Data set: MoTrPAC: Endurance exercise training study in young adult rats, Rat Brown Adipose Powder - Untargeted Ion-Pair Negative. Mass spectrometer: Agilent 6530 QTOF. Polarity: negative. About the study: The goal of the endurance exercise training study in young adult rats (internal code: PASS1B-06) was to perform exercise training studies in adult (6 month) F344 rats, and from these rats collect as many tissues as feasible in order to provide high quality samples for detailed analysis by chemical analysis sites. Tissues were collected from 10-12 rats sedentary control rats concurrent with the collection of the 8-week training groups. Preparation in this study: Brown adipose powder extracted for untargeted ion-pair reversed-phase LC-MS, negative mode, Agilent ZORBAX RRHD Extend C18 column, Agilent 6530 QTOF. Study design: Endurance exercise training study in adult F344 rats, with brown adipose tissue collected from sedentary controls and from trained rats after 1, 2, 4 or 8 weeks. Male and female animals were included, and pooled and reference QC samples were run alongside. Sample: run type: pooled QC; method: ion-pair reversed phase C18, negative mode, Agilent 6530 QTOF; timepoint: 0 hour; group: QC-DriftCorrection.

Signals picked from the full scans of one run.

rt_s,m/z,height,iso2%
81,397.117,1.9e4,-
81,589.263,1.6e4,-
81,464.247,1.2e4,-
82,353.097,2.5e4,-
83,228.082,2.8e4,-
84,369.101,1.4e4,-
84,173.094,1.1e4,-
85,242.080,1.5e4,-
85,323.078,1.4e4,-
85,281.032,1.1e4,-
86,140.012,3.5e4,-
86,116.072,2.6e4,-
86,78.960,1.3e4,-
98,303.013,1.2e4,-
104,111.020,1.5e4,-
108,148.044,2.0e4,-
109,306.033,1.3e4,-
109,375.134,1.3e4,-
109,226.084,1.2e4,-
109,319.077,1.2e4,12
109,388.036,1.0e4,-
110,230.047,1.4e4,-
113,141.017,1.3e4,-
119,381.010,1.1e4,-
120,234.976,1.2e4,-
122,299.007,1.2e4,-
122,463.013,1.1e4,-
123,217.003,2.3e4,-
132,180.067,3.6e4,-
133,333.143,1.9e4,-
133,283.164,1.7e4,-
136,151.026,3.7e4,-
140,370.080,1.1e4,-
141,212.091,1.4e4,-
141,523.156,1.0e4,-
142,359.150,2.1e4,-
142,447.172,1.0e4,-
143,130.088,3.0e4,-
143,441.153,1.6e4,-
143,377.123,1.2e4,46
144,374.157,6.1e4,4
144,283.164,5.9e4,-
144,436.242,3.3e4,-
144,430.224,3.1e4,-
144,589.319,2.1e4,-
144,289.184,2.1e4,-
144,583.300,2.0e4,-
144,512.226,1.8e4,-
144,365.169,1.7e4,-
144,448.196,1.7e4,37
144,601.272,1.3e4,38
144,442.262,1.3e4,-
144,380.177,1.2e4,-
144,530.199,1.2e4,41
145,243.062,6.0e4,-
145,130.944,1.6e4,-
145,518.245,1.6e4,-
146,116.929,8.9e4,-
146,288.077,1.6e4,-
146,396.139,1.3e4,-
146,117.929,1.1e4,-
155,234.976,1.1e4,-
155,299.006,1.0e4,-
157,217.003,1.8e4,-
195,216.854,1.0e4,-
218,267.074,1.6e4,-
225,183.971,1.6e4,4
225,331.047,1.5e4,-
226,315.081,2.3e4,-
226,245.971,1.9e4,5
227,980.017,5.8e5,4
227,1037.931,5.0e4,8
227,1051.946,2.0e4,7
227,1067.047,1.8e4,7
227,955.971,1.2e4,30
229,146.046,3.4e4,-
232,116.929,2.9e4,-
232,267.074,1.2e4,-
251,158.939,1.0e4,-
252,217.003,1.4e4,-
264,167.021,2.4e4,-
266,183.016,1.3e4,-
275,217.003,1.1e4,-
278,158.939,1.3e4,-
281,164.072,1.1e4,-
283,116.929,1.9e4,-
296,605.036,1.6e4,13
296,428.026,1.3e4,-
297,547.121,4.9e4,5
297,487.100,4.4e4,5
298,569.103,1.0e4,-
310,425.081,2.9e4,13
317,445.053,7.9e4,-
320,291.989,1.1e4,-
323,333.060,3.3e4,4
333,547.084,6.6e4,-
333,372.964,2.7e4,-
333,569.065,1.6e4,-
333,843.110,1.3e4,-
334,273.038,9.3e4,-
